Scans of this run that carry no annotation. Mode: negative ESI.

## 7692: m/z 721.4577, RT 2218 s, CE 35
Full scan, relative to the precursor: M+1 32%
299.332[0.046]
300.300[0.045]
342.239[0.090]
356.377[0.140]
382.325[0.047]
396.240[0.116]
398.386[0.069]
412.354[0.068]
438.374[0.244]
452.325[0.141]
494.562[0.174]
495.429[0.440]
508.765[0.055]
509.386[0.196]
512.261[1.000]
526.250[0.565]
537.362[0.041]
551.342[0.494]
565.435[0.155]
568.328[0.775]
580.404[0.057]
582.458[0.197]
607.287[0.049]
608.338[0.066]
624.329[0.079]
664.430[0.085]
677.455[0.050]
703.323[0.679]

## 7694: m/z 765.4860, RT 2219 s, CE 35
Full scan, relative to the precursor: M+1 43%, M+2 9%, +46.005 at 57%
721.338[1.000]

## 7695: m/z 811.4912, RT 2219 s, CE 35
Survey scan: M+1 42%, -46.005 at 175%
405.144[1.000]

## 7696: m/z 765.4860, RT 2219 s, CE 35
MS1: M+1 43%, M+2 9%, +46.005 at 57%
721.505[1.000]
722.317[0.892]

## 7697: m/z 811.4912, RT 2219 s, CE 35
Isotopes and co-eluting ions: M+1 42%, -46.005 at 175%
485.294[0.723]
721.524[0.528]
790.501[1.000]
794.276[0.463]
795.155[0.659]

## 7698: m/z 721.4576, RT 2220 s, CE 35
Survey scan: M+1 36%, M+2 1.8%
342.337[0.072]
356.255[0.137]
382.275[0.042]
396.402[0.101]
398.337[0.083]
412.369[0.059]
438.300[0.263]
452.401[0.111]
494.444[0.112]
495.351[0.516]
508.563[0.045]
509.403[0.209]
512.334[1.000]
526.315[0.577]
537.313[0.045]
551.284[0.478]
565.337[0.161]
568.342[0.780]
580.431[0.055]
582.368[0.218]
607.374[0.042]
608.356[0.069]
624.441[0.107]
664.447[0.106]
677.269[0.063]
703.327[0.568]

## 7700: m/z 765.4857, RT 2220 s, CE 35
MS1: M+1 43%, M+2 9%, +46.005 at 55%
721.336[1.000]

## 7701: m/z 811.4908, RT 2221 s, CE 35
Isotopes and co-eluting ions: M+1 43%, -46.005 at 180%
537.301[1.000]
751.128[0.884]

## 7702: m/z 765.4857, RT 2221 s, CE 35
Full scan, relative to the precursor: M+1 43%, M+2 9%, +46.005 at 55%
721.520[0.594]
722.349[1.000]

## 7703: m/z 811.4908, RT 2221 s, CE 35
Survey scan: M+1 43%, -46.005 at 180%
320.756[0.255]
463.190[1.000]
652.697[0.443]
776.334[0.442]

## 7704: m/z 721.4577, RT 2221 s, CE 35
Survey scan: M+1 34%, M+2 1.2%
300.239[0.041]
342.363[0.079]
356.213[0.160]
396.288[0.108]
398.283[0.091]
412.376[0.055]
438.343[0.267]
452.352[0.134]
494.277[0.101]
495.311[0.538]
509.369[0.229]
512.261[1.000]
526.310[0.608]
551.319[0.447]
565.265[0.172]
568.356[0.761]
580.423[0.072]
582.386[0.210]
608.375[0.055]
624.392[0.093]
664.414[0.097]
677.344[0.055]
703.308[0.576]

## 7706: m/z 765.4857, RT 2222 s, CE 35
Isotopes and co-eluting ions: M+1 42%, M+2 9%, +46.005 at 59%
721.343[1.000]

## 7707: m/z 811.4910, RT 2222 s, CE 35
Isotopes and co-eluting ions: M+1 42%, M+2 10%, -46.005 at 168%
387.138[0.485]
767.414[1.000]
793.618[0.313]

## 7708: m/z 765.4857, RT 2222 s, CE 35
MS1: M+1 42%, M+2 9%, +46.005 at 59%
721.522[0.750]
722.333[1.000]

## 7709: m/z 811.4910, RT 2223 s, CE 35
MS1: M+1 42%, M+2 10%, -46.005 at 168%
637.628[0.517]
748.659[1.000]

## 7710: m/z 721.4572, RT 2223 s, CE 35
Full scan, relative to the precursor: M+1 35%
299.225[0.042]
342.340[0.103]
356.338[0.140]
382.380[0.044]
396.408[0.119]
398.284[0.076]
412.263[0.052]
438.384[0.281]
452.448[0.109]
494.559[0.175]
495.429[0.521]
509.315[0.219]
512.284[1.000]
526.296[0.624]
551.373[0.420]
565.217[0.141]
568.333[0.792]
580.312[0.068]
582.325[0.226]
607.289[0.042]
608.364[0.068]
624.379[0.106]
664.402[0.096]
677.361[0.065]
703.320[0.629]

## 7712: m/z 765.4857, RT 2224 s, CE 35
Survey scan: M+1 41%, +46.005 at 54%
721.346[1.000]

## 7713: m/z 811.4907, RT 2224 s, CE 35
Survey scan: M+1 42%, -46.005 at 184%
481.409[0.964]
500.912[1.000]

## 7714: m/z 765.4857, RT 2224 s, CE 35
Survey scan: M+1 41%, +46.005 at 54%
721.507[0.961]
722.322[1.000]

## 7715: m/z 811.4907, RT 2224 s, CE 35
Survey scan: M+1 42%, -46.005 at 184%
589.999[0.359]
593.354[0.330]
754.423[0.271]
764.736[1.000]
768.288[0.271]

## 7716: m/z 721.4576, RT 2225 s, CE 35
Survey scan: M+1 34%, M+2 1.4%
342.359[0.105]
356.271[0.138]
382.329[0.042]
396.277[0.118]
398.359[0.053]
412.406[0.047]
438.378[0.300]
452.320[0.125]
494.464[0.149]
495.328[0.590]
508.556[0.055]
509.325[0.247]
512.299[1.000]
526.317[0.623]
551.297[0.437]
565.334[0.144]
568.327[0.868]
580.351[0.057]
582.366[0.256]
608.464[0.068]
624.321[0.108]
660.452[0.043]
664.450[0.104]
674.957[0.049]
677.466[0.059]
703.307[0.735]

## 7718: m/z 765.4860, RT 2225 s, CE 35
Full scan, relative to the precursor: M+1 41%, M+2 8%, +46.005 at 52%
721.342[1.000]

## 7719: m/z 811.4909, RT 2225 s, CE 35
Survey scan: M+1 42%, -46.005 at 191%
464.723[0.430]
775.603[1.000]
793.520[0.572]

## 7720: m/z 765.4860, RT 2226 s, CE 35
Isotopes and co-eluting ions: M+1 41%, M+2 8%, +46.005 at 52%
721.519[0.812]
722.329[1.000]

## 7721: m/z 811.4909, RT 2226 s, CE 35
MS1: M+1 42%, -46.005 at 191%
305.704[0.541]
510.217[0.935]
589.903[0.546]
593.394[1.000]
782.195[0.502]
793.459[0.388]

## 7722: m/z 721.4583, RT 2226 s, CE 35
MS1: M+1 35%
342.345[0.068]
356.282[0.144]
382.368[0.048]
396.222[0.108]
398.389[0.057]
412.405[0.044]
438.297[0.254]
452.390[0.123]
494.287[0.093]
495.308[0.609]
509.349[0.225]
512.283[1.000]
526.330[0.629]
551.387[0.481]
565.473[0.141]
568.327[0.794]
580.406[0.081]
582.437[0.268]
608.354[0.046]
624.418[0.072]
664.392[0.076]
675.242[0.076]
677.343[0.066]
703.337[0.658]

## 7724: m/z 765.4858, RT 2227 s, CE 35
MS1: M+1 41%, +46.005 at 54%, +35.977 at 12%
721.362[1.000]

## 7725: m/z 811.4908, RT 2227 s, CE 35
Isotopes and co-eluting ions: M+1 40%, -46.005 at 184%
282.969[1.000]
321.813[0.403]
329.402[0.371]
407.340[0.537]
493.172[0.304]
637.272[0.337]
700.760[0.704]
753.590[0.537]
774.919[0.543]
779.506[0.341]
783.662[0.338]

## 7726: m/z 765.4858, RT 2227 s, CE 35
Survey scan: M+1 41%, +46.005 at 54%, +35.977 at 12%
721.356[1.000]
722.367[0.249]

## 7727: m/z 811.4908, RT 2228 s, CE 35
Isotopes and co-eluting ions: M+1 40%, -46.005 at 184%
590.753[0.535]
591.369[0.469]
592.935[0.470]
722.342[1.000]
754.015[0.303]

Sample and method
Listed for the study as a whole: Jatropha curcas, blank sample
Acquired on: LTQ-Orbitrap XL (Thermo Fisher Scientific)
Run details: dev stage: stage 1 (female flower-buds); isolate: KDRI2022_SE15_JC0001; organism: Jatropha curcas
Data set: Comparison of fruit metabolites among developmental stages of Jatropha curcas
